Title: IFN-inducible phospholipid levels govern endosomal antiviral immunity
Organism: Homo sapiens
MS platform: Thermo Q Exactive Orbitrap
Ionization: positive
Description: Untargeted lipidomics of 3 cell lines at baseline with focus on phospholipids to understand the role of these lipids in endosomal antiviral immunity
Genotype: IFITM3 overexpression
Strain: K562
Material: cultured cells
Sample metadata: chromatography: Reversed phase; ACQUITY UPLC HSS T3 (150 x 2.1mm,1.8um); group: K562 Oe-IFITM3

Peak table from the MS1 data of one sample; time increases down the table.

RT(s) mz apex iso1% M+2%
716 183.1939 1.5e4 - -
716 170.1478 1.4e4 - -
716 869.7554 1.0e4 - -
716 370.2948 9.9e3 - -
716 170.1613 9.6e3 - -
716 199.1441 9.2e3 - -
716 257.2667 8.3e3 - -
716 476.3580 7.4e3 - -
718 155.1488 6.3e4 - -
718 141.1339 4.8e4 - -
718 169.1638 2.9e4 - -
718 980.8602 2.1e4 88 -
718 155.2067 1.8e4 - -
718 820.7748 1.3e4 - -
718 1275.0891 9.6e3 - -
718 366.9752 8.7e3 - -
718 155.1335 1.5e4 - -
718 942.8474 1.5e4 - -
718 235.9869 7.1e3 - -
720 834.7897 7.8e4 57 -
720 808.7741 7.1e4 56 -
720 782.7586 3.0e4 - -
720 724.7171 1.9e4 - -
720 662.5861 1.5e4 - -
720 1268.9774 1.1e4 - -
720 164.1434 9.1e3 - -
720 945.8586 7.7e4 64 25
720 155.1474 6.9e4 - -
720 133.0682 6.4e4 - -
720 909.7860 5.8e4 - -
720 861.8094 5.1e4 - -
720 883.7717 4.5e4 - -
720 605.5496 4.2e4 - -
720 925.7608 4.1e4 73 -
720 579.5344 2.7e4 - -
720 899.7434 2.6e4 - -
720 132.1328 2.2e4 - -
720 184.1828 2.1e4 - -
720 249.2480 2.0e4 - -
720 235.2329 2.0e4 - -
720 141.1496 9.9e3 - -
720 415.2108 9.8e3 - -
720 921.8532 9.7e3 - -
720 186.1852 9.7e3 - -
720 360.2436 9.3e3 - -
720 461.3606 8.4e3 - -
720 185.1284 8.4e3 - -
720 200.0958 8.4e3 - -
720 202.1438 8.0e3 - -
721 956.8629 5.2e4 63 -
721 936.8402 2.9e4 72 -
721 971.8738 1.6e4 - -
721 239.1488 9.0e3 - -
721 441.3933 8.5e3 - -
721 530.9815 7.6e3 - -
722 688.6021 7.3e4 46 -
722 160.1332 5.1e4 - -
722 136.1121 2.9e4 - -
722 200.2008 1.5e4 - -
722 982.8710 1.2e4 - -
723 860.8056 7.4e4 - -
723 822.7894 2.3e4 - -
723 848.8045 2.0e4 62 -
723 738.7319 1.7e4 - -
723 141.1864 1.6e4 - -
723 224.0006 9.3e3 - -
723 178.1590 6.8e3 - -
723 866.8159 8.1e4 58 20
723 918.8473 7.8e4 76 -
723 886.8212 4.9e4 65 -
723 938.8520 4.2e4 58 -
723 714.6169 3.2e4 - -
723 944.8618 2.1e4 - -
723 182.1652 1.9e4 - -
723 134.1443 1.1e4 - -
723 420.3183 1.0e4 - -
723 874.8217 9.7e3 - -
723 213.2042 9.7e3 - -
723 255.1951 9.5e3 - -
723 215.9783 9.4e3 - -
723 157.0971 8.2e3 - -
725 912.8366 5.5e4 63 -
725 127.1181 2.1e4 - -
725 227.2004 9.1e3 - -
725 295.2265 8.4e3 - -
725 1010.9008 9.7e3 - -
725 263.2369 8.8e3 - -
727 752.7475 9.0e3 - -
727 145.1416 8.7e3 - -
727 888.8367 7.5e4 55 -
727 563.5391 5.9e4 48 -
727 537.5236 3.0e4 - -
727 589.5549 2.0e4 - -
727 903.8514 1.2e4 - -
727 239.1488 1.1e4 - -
727 267.2316 8.9e3 - -
727 452.3210 7.9e3 - -
728 810.7898 3.9e4 49 -
728 127.1272 3.8e4 - -
728 984.8943 2.8e4 65 -
728 973.8919 1.3e4 82 -
728 1389.1736 7.9e3 - -
728 531.4403 7.7e3 - -
729 947.8773 2.7e4 - -
729 911.8037 1.6e4 - -
729 155.1411 1.1e4 - -
729 565.5543 9.9e3 - -
729 260.2583 9.2e3 - -
729 214.2165 8.4e3 - -
729 159.1572 7.6e3 - -
730 690.6176 7.9e4 44 -
730 155.1748 1.4e4 - -
730 417.3357 8.5e3 - -
730 127.1274 2.8e4 - -
730 876.8356 2.0e4 74 -
732 242.1749 5.0e4 - -
732 850.8199 3.1e4 58 -
732 914.8502 1.6e4 59 -
732 249.2659 1.3e4 - -
732 235.2257 1.1e4 - -
732 225.2153 1.1e4 - -
732 433.0043 9.6e3 - -
732 808.7362 9.0e3 - -
732 257.2667 7.8e3 - -
732 220.0276 7.4e3 - -
732 155.1478 6.5e4 - -
732 894.8469 3.9e4 83 -
732 920.8626 3.3e4 60 -
732 946.8780 2.7e4 - -
732 940.8683 1.7e4 57 -
732 144.1746 1.1e4 - -
732 254.2476 1.0e4 - -
734 197.1536 8.7e3 - -
734 217.0117 8.1e3 - -
734 155.1627 3.0e4 - -
734 202.1437 1.0e4 - -
734 740.6740 9.1e3 - -
734 276.2532 7.8e3 - -
734 237.1847 7.6e3 - -
734 239.2003 7.2e3 - -
734 209.1535 7.0e3 - -
734 235.1693 6.9e3 - -
734 386.3494 6.4e3 - -
735 127.1273 3.4e4 - -
735 400.3497 9.2e3 - -
735 551.5024 7.8e3 - -
736 960.8940 8.0e4 79 28
736 986.9102 6.4e4 80 27
736 591.5706 4.1e4 - -
736 565.5550 3.2e4 - -
736 916.8682 2.1e4 47 -
736 1012.9249 1.6e4 - -
736 905.8655 1.5e4 - -
736 141.1494 9.3e3 - -
736 253.1797 7.9e3 - -
736 224.1644 7.9e3 - -
736 272.1853 7.5e3 - -
737 838.8197 2.9e4 62 -
737 161.1324 8.9e3 - -
737 142.0862 6.7e3 - -
737 220.0334 6.3e3 - -
737 934.8786 6.9e4 62 -
737 155.1608 6.7e4 - -
737 908.8628 6.5e4 63 24
737 127.1280 2.7e4 - -
737 170.1609 9.4e3 - -
737 178.1589 8.2e3 - -
737 256.1906 8.1e3 - -
737 194.1540 7.7e3 - -
737 175.1480 6.4e3 - -
737 184.2059 6.0e3 - -
739 169.1774 2.5e4 - -
739 168.1494 1.5e4 - -
739 183.1938 1.5e4 - -
739 247.0506 1.4e4 - -
739 878.8513 1.1e4 - -
739 197.2100 1.0e4 - -
739 214.1800 7.6e3 - -
739 169.1086 7.4e3 - -
739 127.1122 7.3e3 - -
741 141.1330 5.3e4 - -
741 974.9095 1.3e4 77 -
741 183.1492 8.1e3 - -
741 200.1837 8.0e3 - -
741 922.8785 4.6e4 62 25
741 155.1003 2.0e4 - -
741 132.0958 1.0e4 - -
741 213.2041 8.3e3 - -
741 127.1309 7.9e3 - -
741 132.1464 7.2e3 - -
742 948.8941 2.9e4 76 -
742 282.2788 1.0e4 - -
742 170.1610 8.8e3 - -
742 664.4555 6.6e3 - -
742 141.1530 6.0e3 - -
743 127.1184 2.1e4 - -
743 197.2102 9.8e3 - -
743 185.1284 8.4e3 - -
743 578.9026 7.9e3 - -
743 176.1434 7.1e3 - -
743 254.2473 6.4e3 - -
743 461.3589 6.4e3 - -
744 132.1330 3.2e4 - -
744 918.8831 3.0e4 70 -
744 1014.9407 2.2e4 78 -
744 127.1190 1.8e4 - -
744 825.7709 8.6e3 - -
744 243.1783 7.6e3 - -
744 1389.1700 7.0e3 - -
744 988.9256 5.1e4 65 27
744 892.8677 4.2e4 70 -
744 283.1173 7.1e3 - -
744 657.5834 6.6e3 - -
744 159.1378 6.6e3 - -
744 413.3618 5.7e3 - -
746 962.9095 4.0e4 56 -
746 866.8527 1.4e4 - -
746 867.8538 1.3e4 - -
746 271.0503 1.1e4 - -
746 155.1377 8.1e3 - -
746 159.1572 7.5e3 - -
746 531.4397 5.9e3 - -
746 936.8941 4.3e4 79 -
746 295.2264 8.5e3 - -
746 167.0339 7.3e3 - -
746 196.1332 7.2e3 - -
747 155.1594 4.9e4 - -
747 228.1593 6.0e3 - -
748 266.2436 9.3e4 13 -
748 369.3514 9.2e4 - -
748 154.1201 5.2e4 - -
748 201.1597 4.7e4 - -
748 241.2217 4.4e4 - -
748 156.0786 4.1e4 - -
748 132.1331 4.0e4 - -
748 170.0939 3.3e4 - -
748 235.2254 2.5e4 - -
748 249.2399 2.3e4 - -
748 196.1575 2.2e4 - -
748 235.2494 2.1e4 - -
748 249.2663 2.1e4 - -
748 448.9781 1.8e4 - -
748 141.1849 1.8e4 - -
748 139.1310 1.6e4 - -
748 271.2354 1.6e4 - -
748 223.1760 1.5e4 - -
748 235.2494 1.4e4 - -
748 132.1805 1.3e4 - -
748 141.0931 1.1e4 - -
748 668.6327 1.1e4 - -
748 182.1419 9.8e3 - -
748 243.0315 9.6e3 - -
748 260.2582 9.6e3 - -
748 217.0118 9.1e3 - -
748 371.3270 8.6e3 - -
748 209.1535 7.5e3 - -
748 223.1538 7.5e3 - -
748 206.9918 7.4e3 - -
748 170.1612 7.3e3 - -
748 169.2310 7.3e3 - -
748 285.2421 7.1e3 - -
749 155.1478 6.5e4 - -
749 141.1333 5.2e4 - -
749 220.0333 7.0e3 - -
749 183.1130 5.8e3 - -
750 950.9098 3.2e4 64 -
750 976.9247 1.5e4 71 -
750 492.4038 9.2e3 - -
750 237.1846 6.7e3 - -
750 171.1126 6.0e3 - -
750 797.7398 5.7e3 - -
750 417.3355 5.6e3 - -
751 155.1479 6.3e4 - -
751 290.0815 1.8e4 - -
751 155.1645 1.8e4 - -
751 155.1750 1.4e4 - -
751 286.9306 1.1e4 - -
751 217.1111 9.2e3 - -
751 360.2434 8.6e3 - -
751 234.9172 8.5e3 - -
751 127.1307 7.8e3 - -
751 457.2763 7.5e3 - -
751 712.6426 7.5e3 - -
751 169.1637 2.3e4 - -
751 546.9552 1.5e4 - -
751 562.9287 1.5e4 - -
751 480.9258 1.4e4 - -
751 382.9489 1.4e4 - -
751 183.1938 1.4e4 - -
751 366.9752 1.3e4 - -
751 132.0961 1.2e4 - -
751 530.9809 1.1e4 - -
751 946.9141 1.1e4 - -
751 156.1020 1.1e4 - -
751 376.2172 1.0e4 - -
751 197.2101 8.8e3 - -
751 176.1644 8.2e3 - -
751 235.9867 8.1e3 - -
751 209.1608 7.9e3 - -
751 285.2510 7.7e3 - -
751 236.0119 7.4e3 - -
751 168.1384 6.9e3 - -
751 125.1156 6.5e3 - -
751 166.1226 6.0e3 - -
753 370.2947 9.0e3 - -
753 155.1690 7.6e3 - -
753 202.1437 7.0e3 - -
753 159.1378 7.0e3 - -
754 964.9249 1.6e4 87 -
754 990.9408 1.5e4 88 -
754 1016.9563 1.3e4 96 -
754 127.1123 7.0e3 - -
754 782.7202 6.2e3 - -
755 685.6145 7.1e3 - -
755 388.2534 5.9e3 - -
756 169.1085 6.7e3 - -
756 182.1734 6.8e3 - -
756 452.3208 6.0e3 - -
756 214.1801 5.8e3 - -
758 240.2276 1.2e4 - -
758 448.3494 7.9e3 - -
758 548.4660 6.7e3 - -
760 170.1612 6.9e3 - -
760 225.1596 5.9e3 - -
760 167.0339 5.7e3 - -
760 197.2105 8.3e3 - -
761 220.0023 6.2e3 - -
761 196.1890 5.8e3 - -
761 1390.1736 5.7e3 - -
762 249.2399 1.3e4 - -
762 224.1645 8.5e3 - -
762 283.1173 7.4e3 - -
762 262.2376 7.3e3 - -
762 351.0011 6.4e3 - -
762 239.2003 6.3e3 - -
762 496.8995 6.2e3 - -
762 140.1434 6.1e3 - -
763 155.1004 1.9e4 - -
763 295.2266 8.0e3 - -
763 459.3499 6.9e3 - -
763 142.0863 6.1e3 - -
765 181.0281 5.8e3 - -
765 132.1466 9.6e3 - -
765 155.1703 7.0e3 - -
765 363.2303 6.1e3 - -
766 700.5696 6.5e3 - -
767 132.1805 1.2e4 - -
767 197.2104 9.4e3 - -
767 855.5844 8.7e3 - -
767 170.1612 7.1e3 - -
767 130.1641 5.7e3 - -
768 225.2092 7.0e4 - -
768 140.1046 6.2e4 - -
768 252.2279 4.5e4 12 -
768 235.2502 2.4e4 - -
768 227.2061 2.2e4 - -
768 155.2080 1.9e4 - -
768 155.1014 1.7e4 - -
768 183.1941 1.4e4 - -
768 183.1788 1.3e4 - -
768 257.2199 1.1e4 - -
768 197.1936 8.5e3 - -
768 263.2369 7.1e3 - -
768 206.9918 6.8e3 - -
768 169.2315 6.6e3 - -
768 355.6884 6.4e3 - -
768 235.3392 6.0e3 - -
768 191.1542 6.0e3 - -
768 155.1666 9.8e3 - -
768 515.4233 6.2e3 - -
768 223.0054 5.8e3 - -
768 172.9757 5.8e3 - -
770 127.1179 1.9e4 - -
770 292.8757 6.5e3 - -
770 768.7043 6.3e3 - -
772 155.1480 5.6e4 - -
772 235.2281 2.0e4 - -
772 438.3785 1.1e4 - -
772 234.9172 7.7e3 - -
772 176.1434 6.0e3 - -
772 211.1935 1.6e4 - -
772 424.3629 1.5e4 - -
772 433.0040 9.1e3 - -
772 496.8994 7.5e3 - -
772 254.2476 6.2e3 - -
772 272.1853 6.1e3 - -
773 750.5577 1.3e4 - -
773 507.2014 8.3e3 - -
773 267.2316 7.3e3 - -
774 141.1852 1.6e4 - -
774 141.1564 1.1e4 - -
774 455.1426 7.5e3 - -
774 360.2433 7.2e3 - -
774 140.1434 6.9e3 - -
774 155.1373 6.8e3 - -
775 295.2265 7.2e3 - -
775 194.1540 5.8e3 - -
775 141.0929 1.2e4 - -
775 415.2106 6.5e3 - -
775 200.1838 5.8e3 - -
